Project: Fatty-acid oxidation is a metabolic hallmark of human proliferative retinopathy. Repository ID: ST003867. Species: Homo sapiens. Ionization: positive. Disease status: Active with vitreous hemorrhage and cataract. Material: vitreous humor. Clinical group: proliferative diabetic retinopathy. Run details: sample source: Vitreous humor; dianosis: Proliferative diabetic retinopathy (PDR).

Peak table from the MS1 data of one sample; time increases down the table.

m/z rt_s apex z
97.514 307 3.8e5 -
186.981 307 3.2e5 -
133.927 307 2.8e5 -
308.858 307 2.7e5 -
224.012 307 2.5e5 -
99.512 307 2.4e5 -
140.996 307 2.3e5 -
170.961 307 2.2e5 -
98.014 307 2.0e5 -
277.860 307 1.7e5 -
310.855 307 1.5e5 -
142.959 307 1.4e5 -
99.012 307 1.4e5 -
320.883 307 1.3e5 -
295.871 307 1.3e5 -
130.533 307 1.2e5 -
191.962 307 1.1e5 -
138.995 308 1.7e6 -
287.889 308 5.4e5 -
139.963 308 3.8e5 -
181.988 308 3.8e5 -
328.915 308 3.6e5 -
183.986 308 2.9e5 1
140.962 308 2.4e5 -
214.085 308 2.3e5 -
109.522 308 2.0e5 -
215.980 308 1.8e5 -
111.968 308 1.4e5 -
203.931 308 1.3e5 -
305.900 308 1.1e5 -
451.165 309 2.7e5 -
440.340 309 1.4e5 2
166.072 309 2.8e5 1
298.115 309 2.7e5 -
257.074 310 1.7e6 1
273.048 310 1.5e5 -
280.150 310 1.2e5 -
116.071 311 9.7e5 -
109.032 311 6.6e5 -
233.063 311 1.8e6 1
247.079 312 5.1e5 -
214.084 312 2.5e5 -
214.094 312 2.4e5 -
189.073 312 2.3e5 -
227.175 312 2.0e5 1
433.332 312 1.4e5 2
352.232 312 1.3e5 -
483.376 313 1.7e5 2
116.071 313 1.5e6 1
317.113 313 1.2e5 -
215.064 314 2.9e5 -
293.074 314 2.9e5 1
144.009 315 1.4e5 -
216.973 315 1.2e5 -
201.984 316 1.4e6 1
139.050 316 5.5e5 1
120.011 316 3.0e5 -
214.084 317 2.0e5 -
451.164 318 4.6e5 1
128.071 318 2.6e5 -
111.044 318 1.4e5 -
166.072 318 7.4e5 -
145.097 318 1.6e5 -
186.058 319 4.6e5 1
237.054 319 1.6e5 -
364.121 320 2.5e5 -
462.353 320 1.3e5 2
200.086 320 1.3e5 -
162.076 320 1.2e5 -
157.072 320 5.5e5 1
184.985 320 2.9e5 -
181.988 320 1.7e5 -
111.020 320 1.4e5 -
77.038 320 1.2e5 -
140.962 320 1.1e5 -
114.091 321 1.3e6 1
181.053 321 4.7e5 -
178.090 321 2.9e5 -
153.058 321 1.4e5 -
288.978 321 1.3e5 -
199.082 321 1.7e6 -
209.165 321 1.1e6 -
221.064 321 1.1e6 1
100.112 321 4.6e5 -
243.046 321 1.5e5 -
245.074 322 5.8e5 -
270.095 322 1.6e5 -
455.345 322 1.2e5 2
218.110 322 1.2e5 -
214.084 323 2.5e5 -
505.389 323 1.8e5 2
126.066 323 1.3e5 -
550.628 323 1.2e6 1
163.042 323 7.5e5 1
226.111 323 1.3e5 -
100.112 324 1.8e6 1
228.184 324 3.2e5 -
225.521 324 2.3e5 -
140.996 324 1.6e5 -
138.091 324 1.2e5 -
109.022 324 1.2e5 -
453.343 324 1.5e6 1
227.565 324 7.3e5 1
226.788 324 4.7e5 1
522.597 324 4.4e5 1
300.265 324 2.5e5 -
364.121 324 2.4e5 -
226.785 324 2.1e5 1
170.027 324 2.0e5 -
776.557 324 1.6e5 -
140.961 324 1.3e5 -
356.327 324 1.2e5 -
83.085 324 1.2e5 -
203.035 325 1.8e6 1
475.325 325 1.4e6 1
272.233 325 6.3e5 1
265.131 325 5.8e5 -
312.130 325 3.9e5 1
491.875 325 1.3e5 -
167.107 325 1.2e5 -
100.112 325 1.4e6 -
334.112 325 3.4e5 -
180.088 325 3.0e5 -
752.558 325 1.5e5 -
184.985 326 4.0e5 -
133.032 326 1.9e5 -
89.507 326 1.6e5 -
155.054 327 3.6e5 -
201.984 327 1.4e5 -
111.020 327 1.3e6 -
139.988 327 9.8e5 -
180.990 327 9.3e5 -
328.915 327 8.1e5 -
97.969 327 7.7e5 -
318.887 327 6.6e5 -
109.022 327 6.5e5 -
490.817 327 5.5e5 -
181.988 327 5.5e5 -
112.018 327 5.4e5 -
272.982 327 4.1e5 -
213.983 327 4.0e5 -
143.959 327 3.9e5 -
99.512 327 3.6e5 -
183.986 327 3.0e5 -
278.032 327 2.7e5 -
109.522 327 2.7e5 -
277.860 327 2.6e5 -
98.014 327 2.4e5 -
308.858 327 2.4e5 -
99.012 327 2.3e5 -
214.095 327 2.0e5 -
527.849 327 1.9e5 -
215.980 327 1.9e5 -
142.991 327 1.6e5 -
274.979 327 1.5e5 -
486.823 327 1.5e5 -
285.893 327 1.5e5 -
504.833 327 1.5e5 -
110.519 327 1.4e5 -
129.959 327 1.3e5 -
183.982 327 1.3e5 -
491.374 327 1.2e5 -
226.082 328 6.6e5 1
248.064 328 3.3e5 -
157.097 328 2.7e5 -
145.954 328 1.5e5 -
287.889 329 1.3e6 -
131.930 329 1.0e6 -
139.963 329 5.9e5 -
186.981 329 4.8e5 -
152.057 329 4.2e5 -
142.962 329 3.0e5 -
133.927 329 2.9e5 -
112.050 329 2.7e5 -
305.899 329 2.5e5 -
110.521 329 2.0e5 -
168.065 329 2.0e5 -
142.959 329 2.0e5 -
170.961 329 1.9e5 -
100.510 329 1.5e5 -
149.940 329 1.5e5 -
152.995 329 1.2e5 -
328.892 329 1.2e5 -
159.969 329 1.2e6 -
110.522 329 6.9e5 -
97.514 329 4.0e5 -
283.011 329 3.5e5 -
140.962 329 3.2e5 -
224.012 329 2.3e5 -
145.097 329 2.2e5 -
86.060 330 3.0e5 -
174.039 330 2.9e5 -
347.095 330 1.5e5 -
384.115 330 1.5e5 -
138.055 331 1.4e6 1
144.065 331 3.8e5 -
124.076 331 3.1e5 -
141.102 331 1.6e5 -
194.104 331 1.4e5 -
73.065 331 1.3e5 -
